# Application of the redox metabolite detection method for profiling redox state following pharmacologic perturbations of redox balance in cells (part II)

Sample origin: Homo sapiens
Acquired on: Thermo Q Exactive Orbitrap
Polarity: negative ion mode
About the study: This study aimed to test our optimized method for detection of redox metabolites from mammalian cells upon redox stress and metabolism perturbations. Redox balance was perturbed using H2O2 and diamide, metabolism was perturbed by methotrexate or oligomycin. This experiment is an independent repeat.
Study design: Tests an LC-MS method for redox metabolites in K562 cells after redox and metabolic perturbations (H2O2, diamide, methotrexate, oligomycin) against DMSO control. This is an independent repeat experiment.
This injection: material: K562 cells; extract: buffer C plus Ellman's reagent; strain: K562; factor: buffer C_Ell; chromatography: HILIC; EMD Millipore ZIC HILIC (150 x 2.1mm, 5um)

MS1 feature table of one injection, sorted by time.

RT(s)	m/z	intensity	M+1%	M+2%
300	495.893	3.1e5	-	-
301	394.923	1.0e6	-	-
301	258.008	3.8e5	-	-
301	290.013	3.8e5	-	-
301	230.018	3.6e5	-	-
301	427.941	2.7e5	-	-
301	257.868	2.6e5	-	-
301	271.035	2.5e5	-	-
301	395.023	2.2e5	-	-
303	255.233	9.4e5	-	-
303	95.014	4.3e5	-	-
303	214.010	4.2e5	-	-
303	342.097	3.9e5	-	-
303	80.965	3.6e5	-	-
303	305.979	3.0e5	-	-
303	108.004	3.0e5	-	-
303	220.179	2.9e5	-	-
303	372.958	2.9e5	-	-
305	228.023	4.9e5	-	-
305	73.030	4.5e5	-	-
305	182.008	3.4e5	-	-
305	122.001	3.4e5	-	-
305	197.977	2.7e5	-	-
307	157.124	8.2e5	-	-
307	123.009	3.9e5	-	-
307	286.920	3.0e5	-	-
307	183.000	2.7e5	-	-
309	395.046	2.5e5	-	-
310	270.043	5.3e5	-	-
310	187.023	5.2e5	-	-
310	84.331	4.7e5	-	-
310	180.993	4.6e5	-	-
310	158.998	4.4e5	-	-
310	211.010	3.6e5	-	-
310	316.040	3.4e5	-	-
310	226.084	2.9e5	-	-
310	367.007	2.6e5	-	-
310	244.008	1.4e5	-	-
310	284.268	1.4e5	-	-
311	365.992	6.1e5	-	-
312	394.931	8.9e5	-	-
312	89.024	8.9e5	-	-
312	196.041	6.3e5	-	-
312	363.017	6.1e5	-	-
312	84.332	5.9e5	-	-
312	91.040	5.5e5	-	-
312	814.923	5.0e5	-	-
312	834.905	3.7e5	-	-
312	154.981	3.2e5	-	-
312	253.218	1.5e5	-	-
312	459.328	1.4e5	-	-
314	143.108	8.0e5	-	-
314	81.046	6.0e5	-	-
314	111.009	1.9e5	-	-
314	333.020	1.7e5	-	-
314	279.233	1.6e5	-	-
314	422.230	1.4e5	-	-
314	220.008	1.4e5	-	-
316	394.923	3.9e5	-	-
316	286.920	2.8e5	-	-
316	228.001	2.5e5	-	-
316	264.161	1.6e5	-	-
316	326.188	1.5e5	-	-
316	835.908	1.4e5	-	-
316	269.249	1.1e5	-	-
316	328.046	9.8e4	-	-
316	336.328	9.5e4	-	-
318	780.953	9.8e5	31	-
318	351.012	3.6e5	-	-
318	130.080	3.3e5	-	-
318	748.981	2.8e5	-	-
318	84.444	2.0e5	-	-
318	76.970	1.9e5	-	-
318	277.943	1.7e5	-	-
318	261.010	1.6e5	-	-
318	395.054	1.5e5	-	-
318	394.872	1.4e5	-	-
318	246.024	1.2e5	-	-
319	462.919	6.8e5	-	-
319	362.970	4.7e5	-	-
320	130.082	1.1e6	-	-
320	586.994	5.9e5	21	-
320	555.022	5.1e5	37	-
320	274.998	3.9e5	-	-
320	762.972	3.4e5	-	-
320	80.780	2.7e5	-	-
320	80.779	2.4e5	-	-
320	129.056	2.2e5	-	-
320	295.885	1.2e5	-	-
320	379.098	1.2e5	-	-
320	297.883	1.1e5	-	-
320	627.947	9.6e4	-	-
320	561.989	8.8e4	-	-
322	282.252	2.5e5	-	-
322	129.092	2.5e5	-	-
322	178.992	2.5e5	-	-
322	235.171	1.7e5	-	-
322	238.128	1.7e5	-	-
322	265.058	1.1e5	-	-
322	675.174	1.1e5	-	-
322	239.060	8.3e4	-	-
324	593.978	2.9e5	-	-
324	554.009	2.9e5	-	-
324	384.976	9.6e5	15	-
324	131.084	5.6e5	-	-
324	147.030	5.6e5	-	-
324	425.990	4.2e5	-	-
324	802.934	3.0e5	-	-
324	263.023	2.5e5	-	-
324	400.950	1.2e5	-	-
324	277.944	1.1e5	-	-
324	292.192	1.0e5	-	-
324	288.041	7.9e4	-	-
326	606.054	1.3e5	-	-
327	89.047	8.6e5	-	-
327	171.103	3.0e5	-	-
327	123.999	2.3e5	-	-
327	233.155	2.2e5	-	-
327	272.010	1.8e5	-	-
327	87.045	1.7e5	-	-
327	496.888	1.6e5	-	-
327	111.009	1.4e5	-	-
327	257.089	1.3e5	-	-
327	225.034	1.3e5	-	-
327	265.148	1.2e5	-	-
327	299.034	1.1e5	-	-
327	574.083	1.0e5	-	-
329	116.929	3.1e5	-	-
329	492.897	1.7e5	-	-
329	239.140	1.6e5	-	-
329	311.995	1.5e5	-	-
329	294.994	1.3e5	-	-
329	245.982	8.7e4	-	-
331	293.176	4.3e5	-	-
331	169.099	2.3e5	-	-
331	245.030	2.2e5	-	-
331	343.968	1.6e5	-	-
331	626.954	1.6e5	-	-
331	269.249	1.2e5	-	-
331	620.066	1.1e5	-	-
331	288.918	9.8e4	-	-
331	371.066	9.2e4	-	-
331	567.003	8.5e4	-	-
333	89.015	9.2e5	-	-
333	598.082	3.2e5	46	-
333	230.982	1.6e5	-	-
333	253.218	1.5e5	-	-
333	588.092	1.3e5	-	-
333	496.888	1.2e5	-	-
333	336.328	1.2e5	-	-
333	297.883	1.1e5	-	-
333	274.980	1.1e5	-	-
333	551.042	9.4e4	-	-
333	277.944	9.2e4	-	-
333	278.021	9.2e4	-	-
333	394.884	7.8e4	-	-
334	263.041	3.6e5	-	-
334	583.015	1.2e5	-	-
335	221.013	9.1e5	-	-
335	289.038	3.7e5	-	-
335	339.201	3.6e5	-	-
335	226.084	1.7e5	-	-
335	566.111	1.4e5	24	-
335	459.328	1.3e5	-	-
335	322.686	1.2e5	-	-
335	225.088	7.2e4	-	-
337	71.014	8.9e5	-	-
337	89.013	5.1e5	-	-
337	179.056	4.1e5	-	-
337	100.986	4.0e5	-	-
337	89.139	3.3e5	-	-
337	342.097	2.9e5	-	-
337	88.909	1.9e5	-	-
337	297.048	1.8e5	-	-
337	288.041	1.5e5	-	-
337	235.170	1.5e5	-	-
337	319.598	1.5e5	-	-
337	239.060	1.2e5	-	-
337	381.032	9.1e4	-	-
337	294.135	8.1e4	-	-
339	89.002	1.0e6	-	-
339	232.974	2.1e5	-	-
339	256.237	1.6e5	-	-
339	98.743	1.5e5	-	-
339	239.140	1.4e5	-	-
339	312.173	1.4e5	-	-
339	522.912	1.0e5	-	-
339	337.013	8.5e4	-	-
339	425.973	7.4e4	-	-
341	606.959	8.8e4	-	-
342	584.978	4.5e5	-	-
342	106.996	2.1e5	-	-
342	342.599	2.0e5	-	-
342	168.013	1.2e5	-	-
342	270.976	6.8e4	-	-
344	188.046	7.9e5	-	-
344	89.031	6.7e5	-	-
344	89.033	6.6e5	-	-
344	456.940	3.0e5	-	-
344	424.968	2.2e5	-	-
344	115.021	1.9e5	-	-
344	427.941	1.5e5	-	-
344	157.087	1.4e5	-	-
344	288.918	1.3e5	-	-
344	122.968	1.2e5	-	-
344	265.148	9.9e4	-	-
344	288.930	9.7e4	-	-
344	284.268	8.8e4	-	-
344	223.028	8.3e4	-	-
344	300.113	8.1e4	-	-
344	537.009	6.6e4	-	-
346	130.082	5.7e5	-	-
346	130.092	5.6e5	-	-
346	235.122	4.5e5	-	-
346	247.063	2.9e5	-	-
346	118.005	2.2e5	-	-
346	422.231	2.1e5	-	-
346	238.128	1.8e5	-	-
346	418.943	1.6e5	-	-
346	428.933	1.5e5	-	-
346	96.970	1.4e5	-	-
346	288.041	1.3e5	-	-
346	585.981	1.2e5	-	-
346	148.994	1.1e5	-	-
346	294.180	1.0e5	-	-
346	130.104	9.8e4	-	-
346	242.176	9.3e4	-	-
346	235.171	9.1e4	-	-
346	297.912	9.0e4	-	-
346	426.968	8.4e4	-	-
346	289.030	8.1e4	-	-
346	349.059	7.5e4	-	-
346	277.145	7.5e4	-	-
346	298.990	7.3e4	-	-
348	89.029	8.2e5	-	-
348	89.015	4.3e5	-	-
348	394.987	3.1e5	-	-
348	116.929	2.8e5	-	-
348	220.179	2.6e5	-	-
348	294.994	1.4e5	-	-
348	130.127	1.3e5	-	-
348	382.966	1.1e5	-	-
348	432.921	9.9e4	-	-
348	297.883	9.8e4	-	-
348	185.112	9.6e4	-	-
348	460.901	8.8e4	-	-
348	340.204	8.4e4	-	-
348	225.035	7.0e4	-	-
348	254.063	6.6e4	-	-
350	237.125	9.9e5	-	-
350	130.083	5.9e5	-	-
350	146.046	5.3e5	-	-
350	421.227	5.1e5	-	-
350	131.084	4.2e5	-	-
350	132.092	4.1e5	-	-
350	199.171	3.3e5	-	-
350	130.094	1.7e5	-	-
350	138.002	1.5e5	-	-
350	480.073	1.4e5	-	-
350	334.096	1.2e5	-	-
350	288.918	1.1e5	-	-
350	267.074	1.1e5	-	-
350	225.088	1.0e5	-	-
350	105.019	9.8e4	-	-
350	295.886	8.8e4	-	-
350	187.098	8.2e4	-	-
350	248.974	7.7e4	-	-
350	335.088	7.0e4	-	-
350	220.147	7.0e4	-	-
350	306.967	6.9e4	-	-
350	394.924	6.4e4	-	-
350	235.134	6.2e4	-	-
350	460.332	6.1e4	-	-
350	227.005	6.0e4	-	-
352	116.072	4.9e5	-	-
352	178.072	3.6e5	-	-
352	99.009	2.0e5	-	-
352	89.035	2.0e5	-	-
352	458.903	1.4e5	-	-
352	246.067	1.1e5	-	-
352	534.026	9.5e4	-	-
352	158.127	9.1e4	-	-
352	134.047	7.9e4	-	-
352	309.102	7.2e4	-	-
352	292.192	7.1e4	-	-
352	304.104	6.2e4	-	-
352	351.979	6.2e4	-	-
353	263.095	1.9e5	-	-
354	165.077	6.6e5	-	-
354	185.155	1.1e5	-	-
354	379.098	1.1e5	-	-
354	269.249	9.2e4	-	-
354	154.088	8.1e4	-	-
354	113.025	6.9e4	-	-
354	262.098	6.7e4	-	-
354	145.051	6.3e4	-	-
354	261.062	6.2e4	-	-
354	238.109	6.0e4	-	-
357	89.028	2.1e5	-	-
357	78.986	1.9e5	-	-
357	365.091	1.0e5	-	-
357	90.971	9.9e4	-	-
357	122.025	8.9e4	-	-
357	105.046	7.7e4	-	-
359	225.065	4.3e5	15	-
359	525.119	1.2e5	32	-
359	628.038	1.0e5	29	-
359	115.004	9.2e4	-	-
359	221.105	7.4e4	-	-
361	322.060	1.2e5	-	-
361	235.040	1.1e5	-	-
361	287.008	8.8e4	-	-
361	265.057	7.7e4	-	-
361	364.053	7.3e4	-	-
361	188.037	6.9e4	-	-
361	415.010	6.3e4	-	-
362	226.997	4.0e5	-	-
362	340.071	2.1e5	-	-
362	228.994	1.5e5	-	-
363	347.026	4.1e5	-	-
363	115.077	4.0e5	-	-
363	112.988	3.6e5	-	-
363	414.171	8.2e4	-	-
363	124.988	7.1e4	-	-
363	112.052	7.0e4	-	-
363	372.971	6.7e4	-	-
363	856.889	6.5e4	-	-
363	127.004	6.0e4	-	-
364	335.148	7.7e4	-	-
365	111.009	7.5e5	6	-
365	99.009	6.7e5	-	-
365	354.108	2.9e5	-	-
365	429.153	2.4e5	21	-
365	643.022	1.6e5	31	-
365	834.906	1.0e5	-	-
365	205.160	1.0e5	-	-
365	399.082	9.7e4	-	-
365	608.975	9.0e4	-	-
365	100.040	9.0e4	-	-
365	299.069	7.9e4	-	-
365	193.024	7.3e4	-	-
365	285.086	6.9e4	-	-
365	179.989	6.6e4	-	-
365	374.116	6.0e4	-	-
367	233.031	6.4e5	9	-
367	214.120	5.4e5	-	-
367	116.051	1.6e5	-	-
367	355.053	1.1e5	-	-
367	401.058	1.0e5	-	-
367	290.945	7.8e4	-	-
367	349.059	7.6e4	-	-
367	110.025	7.2e4	-	-
367	142.066	6.9e4	-	-
367	820.576	6.6e4	-	-
367	149.043	6.1e4	-	-
370	154.058	3.3e5	-	-
370	324.034	1.7e5	15	-
370	237.008	1.4e5	24	-
370	567.973	1.2e5	-	-
370	204.080	8.6e4	-	-
370	376.090	6.3e4	-	-
371	505.133	6.6e4	45	-
372	171.139	3.0e5	-	-
372	102.020	1.5e5	-	-
372	270.102	1.4e5	-	-
372	115.040	1.3e5	-	-
372	280.044	1.1e5	-	-
372	288.060	1.1e5	-	-
372	272.026	1.0e5	-	-
372	190.010	9.0e4	-	-
372	250.034	7.7e4	-	-
372	144.111	7.2e4	-	-
372	355.111	6.8e4	-	-
372	475.059	6.6e4	-	-
374	501.925	1.1e5	18	-
374	148.034	6.3e4	-	-
374	254.029	6.2e4	-	-
375	342.097	6.5e5	42	-
376	685.205	6.4e5	37	10
376	146.966	5.4e5	-	-
376	411.128	1.9e5	18	-
376	148.063	1.2e5	-	-
376	183.987	1.1e5	-	-
376	213.997	9.6e4	-	-
376	289.102	8.6e4	-	-
376	273.076	8.3e4	-	-
378	213.013	9.0e5	-	-
378	333.092	6.0e5	15	4
378	253.032	2.2e5	-	-
378	396.088	1.2e5	-	-
378	268.044	9.9e4	-	-
378	201.997	7.7e4	-	-
378	209.031	7.7e4	-	-
378	515.063	6.0e4	-	-
380	364.039	2.3e5	-	-
380	301.042	1.3e5	-	-
380	368.108	1.2e5	-	-
380	358.021	1.1e5	-	-
380	449.970	1.0e5	-	-
380	250.145	9.9e4	-	-
